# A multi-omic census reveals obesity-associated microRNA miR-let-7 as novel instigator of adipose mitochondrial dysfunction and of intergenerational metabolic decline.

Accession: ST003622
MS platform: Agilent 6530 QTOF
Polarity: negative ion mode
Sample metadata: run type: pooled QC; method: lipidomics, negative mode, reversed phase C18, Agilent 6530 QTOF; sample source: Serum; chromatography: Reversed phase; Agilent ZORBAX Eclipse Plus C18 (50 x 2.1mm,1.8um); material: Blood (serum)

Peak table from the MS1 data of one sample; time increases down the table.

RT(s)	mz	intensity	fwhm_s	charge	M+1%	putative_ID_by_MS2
288	479.373	1.7e4	8	1	32
288	341.110	5.0e3	14	-	-
288	899.565	4.0e3	10	1	60
288	816.565	2.6e3	17	-	-
288	353.205	2.4e3	11	-	-
288	283.032	2.1e3	9	-	-
288	171.027	2.2e4	10	1	5
288	305.023	1.6e4	22	-	-
288	194.989	1.5e4	22	-	-
288	158.975	1.2e4	11	-	-
288	773.532	1.2e4	7	1	49
288	445.199	1.2e4	61	1	27
288	299.006	1.1e4	23	1	11
288	489.375	1.1e4	10	-	-
288	911.563	1.1e4	7	1	56
288	838.559	1.0e4	14	1	54
288	127.001	9.1e3	16	-	-
288	387.026	8.1e3	21	-	-
288	293.177	7.9e3	11	1	21
288	143.991	7.3e3	10	-	-
288	265.148	6.8e3	7	1	13
288	381.009	6.7e3	13	-	-
288	463.012	5.3e3	12	1	16
288	341.112	5.1e3	11	-	-
288	201.036	4.9e3	28	-	-
288	277.184	4.6e3	11	1	21
288	400.146	4.5e3	11	-	-
288	89.025	4.5e3	11	-	-
288	291.199	4.4e3	11	-	-
288	68.996	4.1e3	21	-	-
288	309.175	3.6e3	11	-	-
288	561.377	3.5e3	8	-	-
288	61.989	3.5e3	11	-	-
288	156.997	3.4e3	20	-	-
288	422.130	3.3e3	7	-	-
288	179.056	3.0e3	13	-	-
288	401.137	2.8e3	12	-	-
288	116.972	2.8e3	7	-	-
288	469.028	2.6e3	11	-	-
288	488.379	2.5e3	7	-	-
288	376.101	2.4e3	13	-	-
288	319.231	2.3e3	13	-	-
288	787.596	2.2e3	10	-	-
288	375.180	2.2e3	10	-	-
288	311.170	2.1e3	11	-	-
288	889.573	9.7e3	19	-	-
288	305.216	5.2e3	11	1	22
288	291.008	2.9e3	13	-	-
288	340.124	2.9e3	11	-	-
288	969.569	2.4e3	8	-	-
288	802.560	2.2e3	13	1	54
288	283.030	2.2e3	14	-	-
291	507.366	2.6e3	14	1	33
294	253.217	3.2e3	48	-	-
296	840.576	3.3e4	12	1	49
296	758.577	2.7e4	12	1	42
296	790.559	1.6e4	9	1	50
296	812.548	4.7e3	12	1	44
296	922.578	4.3e3	12	1	53
296	788.587	3.4e3	12	1	50
296	872.563	3.2e3	12	1	46
296	736.505	2.5e3	16	1	48
297	864.574	2.7e4	9	1	52
297	698.556	2.7e4	12	1	41
297	946.576	3.8e3	9	-	-
297	734.532	2.3e3	12	1	43
300	223.020	1.9e4	25	1	9
303	828.573	2.1e3	11	1	51
304	313.078	4.9e3	6	1	32
304	1454.872	3.8e3	6	-	-
304	980.578	3.6e3	4	-	-
304	760.592	2.2e3	7	1	47
306	898.577	1.7e4	9	1	52
306	1574.136	6.7e3	8	1	104
306	913.579	6.6e3	7	1	66	PI 40:4, C49H87O13P [M-H]-
306	738.508	3.3e3	8	1	46
306	792.540	2.4e3	7	1	44
308	816.576	4.7e5	8	1	52
308	742.537	6.9e3	8	1	46
308	846.586	5.1e3	9	1	49
308	802.558	4.0e3	8	1	53
308	786.508	3.9e3	8	1	50
308	876.594	2.4e3	9	1	55
308	775.549	2.2e3	7	-	-
308	810.512	2.1e3	7	-	-
312	864.576	1.8e5	7	1	53
312	766.538	5.1e3	9	1	58
312	1622.135	4.0e3	8	1	95
312	1598.133	3.7e3	8	1	97
312	804.573	2.3e3	8	-	-
312	840.577	2.9e5	8	1	54
312	1646.137	2.4e3	4	1	95
312	900.592	2.2e3	8	-	-
312	826.560	2.1e3	9	1	56
313	946.578	5.4e3	9	1	60
313	790.541	3.1e3	9	1	59
313	922.578	1.0e4	10	1	56
314	789.610	2.6e3	6	-	-
314	339.326	2.4e3	14	-	-
314	218.007	2.2e3	78	-	-
316	157.001	2.3e3	14	-	-
318	842.588	7.8e4	18	1	47
318	365.342	4.2e3	6	1	29
319	714.507	1.6e4	8	1	45
319	796.513	2.5e3	8	1	48
320	792.573	1.7e4	8	1	50
320	890.591	1.8e4	11	1	53
320	844.594	1.2e4	12	-	-
320	949.593	2.0e3	11	1	56
321	762.507	1.0e5	9	1	43
321	866.590	5.7e4	11	1	50
321	738.507	3.2e4	8	1	44
321	948.592	5.3e3	10	1	44
321	614.536	4.5e3	8	1	36
324	924.592	7.6e3	13	1	56
324	582.508	2.0e3	10	-	-
328	830.590	7.3e3	10	1	55	PC 35:2, C43H82NO8P [M+CH3COO]-
328	637.468	3.2e3	6	-	-
330	740.522	1.8e4	10	1	45	PE 36:3, C41H76NO8P [M-H]-
330	878.602	2.3e3	13	1	55
332	818.592	2.3e5	9	1	49
332	764.523	5.0e4	9	1	48
332	788.522	2.8e4	9	1	54
332	900.594	1.4e4	14	1	56
332	846.528	5.9e3	9	1	44
332	744.554	3.7e3	9	1	51
332	854.590	3.7e3	13	1	59
332	1578.165	3.4e3	9	1	90
332	848.589	2.9e3	9	1	56
332	872.565	2.6e3	10	1	48
332	824.575	2.5e3	9	1	49
332	804.577	2.2e3	10	1	47
338	826.594	5.1e3	11	1	44	C46H85NO9P-
338	982.597	3.0e3	15	1	64
338	381.008	2.9e3	32	-	-
338	786.608	2.6e3	8	1	46
338	726.587	2.4e3	8	1	50
338	313.079	2.4e3	11	-	-
338	119.125	2.3e3	82	-	-
338	463.010	2.1e3	14	1	18
338	223.020	1.7e4	31	-	-
338	305.023	1.0e4	14	1	13
341	387.026	4.5e3	11	1	16
342	828.517	8.7e3	5	1	48
342	698.512	4.3e3	8	1	43
343	746.512	5.3e4	9	1	47
343	156.997	2.6e3	34	-	-
344	716.522	4.1e3	10	1	45
344	852.610	4.2e3	7	1	58
345	804.516	4.6e3	6	1	61
345	700.526	2.1e3	7	1	44
345	722.512	2.9e4	8	1	48
345	1008.612	3.2e3	10	1	67
346	596.525	2.9e4	6	1	41
346	626.536	2.2e3	6	1	57
346	926.609	1.7e4	7	1	54
346	536.504	3.2e3	6	1	48
346	830.553	3.9e3	4	1	51
346	598.532	3.1e3	7	1	26
347	927.613	1.0e4	8	1	32
347	748.527	3.3e4	10	1	45
347	1630.197	3.8e3	5	1	106
347	831.570	2.1e3	3	-	-
347	770.570	5.4e3	7	1	52
348	844.608	2.9e5	6	1	52
348	874.615	2.8e3	6	1	63
349	724.525	8.1e3	9	1	46
349	898.592	3.5e3	10	-	-
350	894.614	8.1e3	7	-	-
351	892.607	4.7e4	6	1	53
351	1654.196	2.1e3	7	1	111
351	772.529	1.4e4	7	1	51
351	794.569	3.8e3	7	-	-
352	832.600	2.2e3	13	-	-
352	868.608	2.0e5	6	1	53
352	922.584	2.6e3	8	1	60
352	795.572	2.2e3	7	-	-
353	1678.196	2.0e3	6	1	110
353	854.580	2.5e3	7	-	-
353	974.609	2.5e3	12	-	-
355	950.609	1.2e4	10	1	59
355	591.426	4.2e3	6	1	45
355	547.436	2.1e3	4	1	42
356	750.537	4.7e3	14	1	39
356	817.641	2.1e3	11	-	-
357	804.611	2.5e3	7	-	-
357	201.036	4.2e3	69	-	-
357	1032.612	2.6e3	11	-	-
358	742.539	2.9e4	8	1	47
358	824.543	5.6e3	8	1	43
358	895.623	3.1e3	10	-	-
359	820.604	6.8e3	9	1	62	PC 34:0, C42H84NO8P [M+CH3COO]-
363	790.538	1.4e4	9	1	52
363	598.541	4.2e3	8	1	44
364	766.539	6.0e4	8	1	48
364	848.543	1.1e4	8	1	47
364	367.358	9.3e3	13	1	23
364	870.622	4.3e4	10	1	52
364	952.626	7.1e3	11	1	53
364	1034.626	3.0e3	11	1	58
